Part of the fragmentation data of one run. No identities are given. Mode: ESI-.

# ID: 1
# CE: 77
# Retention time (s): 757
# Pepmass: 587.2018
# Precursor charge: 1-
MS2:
297.2209[5] 218.1562[6] 134.8651[100] 132.8676[19]
127.0684[5] 92.0674[38]
END

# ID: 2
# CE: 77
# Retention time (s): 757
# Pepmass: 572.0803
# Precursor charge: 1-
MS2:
564.7020[3] 563.6703[2] 250.9012[2] 177.1210[2]
158.9246[3] 134.0470[2] 103.0962[2] 101.9445[2]
98.9176[2] 78.9589[100] 59.0781[2]
END

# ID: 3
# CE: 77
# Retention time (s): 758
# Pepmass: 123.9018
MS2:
123.9018[100] 94.0381[1] 59.9850[3]
END

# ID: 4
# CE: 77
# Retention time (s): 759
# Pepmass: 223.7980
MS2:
223.7971[5] 177.2001[1] 166.9691[2] 134.8656[3]
125.8995[85] 123.9018[100] 92.0674[3] 83.0501[3]
81.0347[2]
END

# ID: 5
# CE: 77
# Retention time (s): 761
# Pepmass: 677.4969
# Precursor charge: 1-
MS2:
465.7581[73] 442.9341[65] 260.1711[59] 255.0302[56]
246.7670[70] 81.0346[100]
END

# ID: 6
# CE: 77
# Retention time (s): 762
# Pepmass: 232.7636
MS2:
135.0306[1] 134.8651[100] 132.8676[75] 126.9501[1]
92.0686[2] 51.9524[1]
END

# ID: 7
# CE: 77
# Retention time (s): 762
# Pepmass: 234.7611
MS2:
234.7615[2] 220.1466[1] 136.8625[46] 134.8651[100]
132.8676[17] 92.0688[1]
END

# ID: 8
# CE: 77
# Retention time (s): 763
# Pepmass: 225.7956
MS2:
225.7956[7] 136.8629[1] 134.8654[2] 127.8970[25]
126.9031[3] 125.8995[100] 123.9018[27] 92.0690[1]
83.0502[5] 81.0344[2]
END

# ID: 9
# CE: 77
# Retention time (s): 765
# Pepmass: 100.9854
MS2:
92.0692[3] 80.0117[6] 60.9929[88] 56.9955[100]
END

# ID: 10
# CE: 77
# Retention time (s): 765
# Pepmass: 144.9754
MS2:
102.0638[6] 101.0605[100]
END

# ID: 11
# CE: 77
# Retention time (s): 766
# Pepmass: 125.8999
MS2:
125.8995[100] 83.0499[2]
END

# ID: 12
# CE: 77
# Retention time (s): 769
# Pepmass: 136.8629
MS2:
136.8625[100] 96.9355[1] 92.0688[1] 76.0120[1]
75.0086[1]
END

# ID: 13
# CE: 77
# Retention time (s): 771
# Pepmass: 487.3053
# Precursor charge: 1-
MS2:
114.9355[35] 92.0656[100] 75.9423[28] 65.9862[22]
END

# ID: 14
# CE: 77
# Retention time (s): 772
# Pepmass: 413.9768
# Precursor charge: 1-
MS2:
308.0123[24] 262.2113[15] 214.8322[16] 202.0480[100]
166.0539[36] 114.9363[23] 108.0220[14] 107.0502[75]
106.0423[12] 88.0996[11] 79.9572[60]
END

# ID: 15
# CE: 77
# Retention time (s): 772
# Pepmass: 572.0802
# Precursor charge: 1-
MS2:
490.2001[13] 453.3440[11] 339.2061[12] 202.0485[24]
158.9254[11] 141.9118[10] 129.8457[12] 107.0502[22]
78.9589[100] 73.9007[9]
END

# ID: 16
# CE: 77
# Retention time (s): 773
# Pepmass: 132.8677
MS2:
132.8676[100] 102.9654[1]
END

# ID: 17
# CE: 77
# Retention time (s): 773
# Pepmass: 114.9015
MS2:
114.9015[100] 97.9311[1] 96.9270[2] 71.0136[2]
END

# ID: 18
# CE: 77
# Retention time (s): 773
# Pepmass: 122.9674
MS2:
92.0656[5] 73.9075[4] 66.0814[3] 59.9851[100]
56.9955[18]
END

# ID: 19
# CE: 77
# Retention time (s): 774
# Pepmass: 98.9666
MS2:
80.9230[29] 60.9929[100] 60.0088[14]
END

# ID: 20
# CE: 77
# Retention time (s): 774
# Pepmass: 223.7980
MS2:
223.7976[9] 188.7813[2] 157.9521[2] 134.8652[3]
126.9028[2] 125.8995[96] 123.9017[100] 92.0709[2]
92.0658[2] 83.0500[3] 81.0345[3] 66.0132[1]
END

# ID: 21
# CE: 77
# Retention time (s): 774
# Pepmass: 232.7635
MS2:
232.7633[2] 136.8622[1] 134.8651[100] 132.8676[68]
123.9015[1] 92.0678[2]
END

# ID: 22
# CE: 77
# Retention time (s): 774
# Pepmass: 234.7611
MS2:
234.7613[2] 220.1461[2] 136.8626[46] 134.8652[100]
132.8676[16] 99.9255[1]
END

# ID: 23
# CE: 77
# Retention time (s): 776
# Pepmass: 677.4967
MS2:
589.9870[79] 391.4735[81] 387.7408[97] 225.1611[100]
107.0494[85]
END

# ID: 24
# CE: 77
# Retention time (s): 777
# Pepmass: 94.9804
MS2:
94.9804[47] 77.9694[5] 76.9699[100] 75.9620[6]
59.9670[4]
END

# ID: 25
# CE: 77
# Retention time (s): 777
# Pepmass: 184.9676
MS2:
184.9675[15] 166.9570[11] 140.9778[10] 122.9674[13]
105.9357[100] 96.9881[2] 92.0675[2] 60.9929[21]
59.9850[22] 56.9955[21] 52.0452[2]
END

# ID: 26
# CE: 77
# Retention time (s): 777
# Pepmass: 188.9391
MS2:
188.9390[11] 172.0698[2] 127.0768[3] 114.9643[3]
107.9340[12] 105.9358[6] 99.9257[2] 99.0545[1]
80.0116[3] 75.0127[1] 60.9885[2] 59.9851[100]
56.9955[27]
END

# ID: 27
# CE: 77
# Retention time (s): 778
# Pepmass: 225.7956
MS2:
225.7959[5] 136.8617[2] 134.8652[3] 127.8971[26]
126.9043[6] 125.8995[100] 124.9055[1] 123.9018[25]
92.0665[2] 83.0501[6] 81.0345[3]
END

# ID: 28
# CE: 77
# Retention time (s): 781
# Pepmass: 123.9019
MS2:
123.9018[100] 97.9246[1] 59.9850[22] 56.9956[6]
END

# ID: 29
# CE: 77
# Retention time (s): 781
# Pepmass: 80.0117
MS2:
74.5547[100] 62.3573[86] 52.5599[99] 52.3996[86]
END

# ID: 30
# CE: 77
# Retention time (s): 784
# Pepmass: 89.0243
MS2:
89.0242[100] 71.0137[4] 54.7024[1]
END

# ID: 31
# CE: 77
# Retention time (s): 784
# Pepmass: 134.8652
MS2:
134.8651[100]
END

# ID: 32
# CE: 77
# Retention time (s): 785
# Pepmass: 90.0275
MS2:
90.0275[65] 71.0138[100] 59.0137[66]
END

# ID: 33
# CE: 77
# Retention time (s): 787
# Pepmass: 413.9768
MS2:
384.6812[21] 333.2360[21] 308.0135[37] 233.9208[17]
202.0477[100] 123.9016[34] 114.9360[38] 107.0496[85]
92.0663[68]
END

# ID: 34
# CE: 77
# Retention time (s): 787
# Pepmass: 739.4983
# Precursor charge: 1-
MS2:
677.4977[64] 500.9462[36] 451.3296[50] 225.1608[58]
179.8593[34] 128.8771[32] 81.0343[72] 75.0573[27]
61.9881[100]
END

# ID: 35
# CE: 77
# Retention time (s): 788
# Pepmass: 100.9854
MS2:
80.0116[7] 78.9433[2] 60.9929[77] 56.9955[100]
53.9870[2]
END

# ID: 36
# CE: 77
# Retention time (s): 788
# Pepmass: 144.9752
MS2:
102.0641[6] 101.0605[100] 99.9256[6] 92.0674[1]
80.0116[3] 60.9929[11] 56.9955[21]
END

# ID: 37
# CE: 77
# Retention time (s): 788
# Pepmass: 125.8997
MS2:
125.8995[100] 114.8901[1] 92.0676[1]
END

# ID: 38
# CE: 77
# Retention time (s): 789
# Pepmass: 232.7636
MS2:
232.7632[3] 199.1887[1] 136.8623[1] 134.8651[100]
132.8676[74] 92.0667[2]
END

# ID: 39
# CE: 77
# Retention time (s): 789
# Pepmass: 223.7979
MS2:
223.7977[7] 134.8651[2] 132.8674[1] 126.9049[4]
125.8995[96] 124.9053[2] 123.9018[100] 92.0679[2]
83.0502[4] 81.0344[2]
END

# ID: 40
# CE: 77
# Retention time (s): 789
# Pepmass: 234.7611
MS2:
234.7604[2] 220.1470[1] 136.8625[47] 134.8652[100]
134.8438[1] 132.8677[19]
END

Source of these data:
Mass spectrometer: Thermo Q Exactive Orbitrap
This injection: run type: pooled QC; method: MS/MS negative mode; chromatography: HILIC; SeQuant ZIC-pHILIC (150 x 4.2 mm, 5 um); material: Cultured cells
Title: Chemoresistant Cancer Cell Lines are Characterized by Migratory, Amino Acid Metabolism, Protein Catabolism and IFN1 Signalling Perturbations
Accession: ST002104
